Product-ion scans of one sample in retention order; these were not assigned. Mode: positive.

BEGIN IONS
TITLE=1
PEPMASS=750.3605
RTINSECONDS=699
156.998 4
226.827 4
238.812 3
265.810 3
612.983 4
614.021 3
636.913 3
652.937 4
670.029 3
692.947 9
694.940 4
695.946 3
708.972 100
709.081 3
709.974 48
710.969 45
711.976 31
712.979 6
746.418 13
747.415 16
748.038 3
748.415 6
END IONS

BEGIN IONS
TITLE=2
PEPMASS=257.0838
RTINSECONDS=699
172.923 89
173.009 96
190.786 66
254.994 100
255.018 66
END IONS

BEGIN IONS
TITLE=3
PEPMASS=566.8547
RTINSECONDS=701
158.919 36
173.030 13
226.887 100
227.888 12
245.124 12
294.854 20
327.787 12
338.342 13
343.074 16
362.823 98
363.814 12
401.827 13
430.789 47
431.801 12
483.199 12
523.415 14
529.168 13
529.662 12
549.397 12
563.459 13
565.146 15
565.212 24
END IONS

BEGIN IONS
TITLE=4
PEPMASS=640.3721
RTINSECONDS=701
109.073 57
122.061 96
129.953 57
158.919 69
190.948 69
221.901 56
227.899 61
230.073 88
265.880 65
283.177 90
284.843 69
300.876 78
360.119 70
379.096 66
437.086 56
569.146 100
574.349 78
636.368 77
637.210 61
637.268 84
638.021 62
638.210 61
END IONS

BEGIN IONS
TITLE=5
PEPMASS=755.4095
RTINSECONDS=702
158.915 5
226.884 17
265.888 7
272.898 5
294.853 8
362.823 8
475.658 5
534.693 5
605.750 5
655.124 6
693.147 6
694.164 15
695.147 15
696.160 8
709.178 9
710.183 55
711.175 100
711.271 6
712.178 61
713.182 18
751.296 5
753.324 16
END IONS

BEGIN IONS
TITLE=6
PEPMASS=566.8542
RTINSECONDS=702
158.966 43
184.892 9
213.072 9
225.880 8
226.951 100
252.871 9
263.078 10
294.936 28
351.199 9
362.926 66
363.929 10
430.911 38
430.967 11
432.923 13
434.277 9
495.297 8
499.300 9
499.402 9
510.561 9
522.558 8
530.316 19
564.620 8
END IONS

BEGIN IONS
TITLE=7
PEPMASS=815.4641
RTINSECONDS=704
111.121 44
132.986 46
158.966 72
226.950 100
256.955 41
293.200 41
337.123 41
347.268 43
368.270 44
386.884 46
399.261 41
447.894 41
455.312 49
470.922 41
497.298 44
535.266 44
542.939 54
612.922 43
646.864 44
649.870 42
681.506 43
684.965 46
END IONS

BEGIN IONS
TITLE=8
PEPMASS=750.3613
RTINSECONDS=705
693.350 3
709.381 100
710.384 43
711.381 49
712.382 20
END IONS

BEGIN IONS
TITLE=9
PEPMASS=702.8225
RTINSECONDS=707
129.983 8
147.114 13
158.963 24
226.950 100
232.912 8
289.099 11
294.939 19
330.140 8
345.161 29
346.167 17
348.166 8
362.927 31
401.934 9
430.914 69
431.921 12
498.897 22
566.888 17
607.389 8
634.896 9
635.416 8
699.519 12
700.567 11
END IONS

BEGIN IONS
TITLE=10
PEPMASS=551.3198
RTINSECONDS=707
123.098 23
126.097 25
127.035 21
132.991 25
156.067 21
171.067 23
184.110 22
226.949 45
244.127 23
254.281 40
265.969 22
282.313 30
284.300 25
423.468 21
436.184 21
478.240 27
481.265 100
482.262 54
485.295 22
492.565 40
493.550 41
534.522 32
END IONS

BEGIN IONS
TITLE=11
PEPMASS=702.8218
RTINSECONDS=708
147.113 22
158.962 51
226.950 100
227.959 8
276.975 8
289.098 17
306.076 8
345.157 23
346.161 22
348.081 11
362.926 13
363.952 8
401.226 10
417.206 13
419.448 8
421.200 12
430.912 67
447.238 8
498.897 24
516.282 10
566.882 15
634.865 11
END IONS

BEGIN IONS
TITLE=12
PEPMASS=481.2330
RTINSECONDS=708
107.968 38
131.070 38
163.933 41
188.095 31
200.947 37
242.190 35
243.943 35
250.880 30
354.376 32
393.207 35
407.209 31
414.993 33
430.710 34
430.904 43
438.482 34
441.122 34
441.295 100
442.304 62
447.301 31
464.489 32
479.249 87
479.363 38
END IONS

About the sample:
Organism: Cyanobacteria
Mass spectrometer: maXis
Preparation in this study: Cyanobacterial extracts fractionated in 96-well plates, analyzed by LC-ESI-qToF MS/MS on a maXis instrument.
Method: LC-ESI-qToF MS/MS, maXis
Project: Cyanobacteria
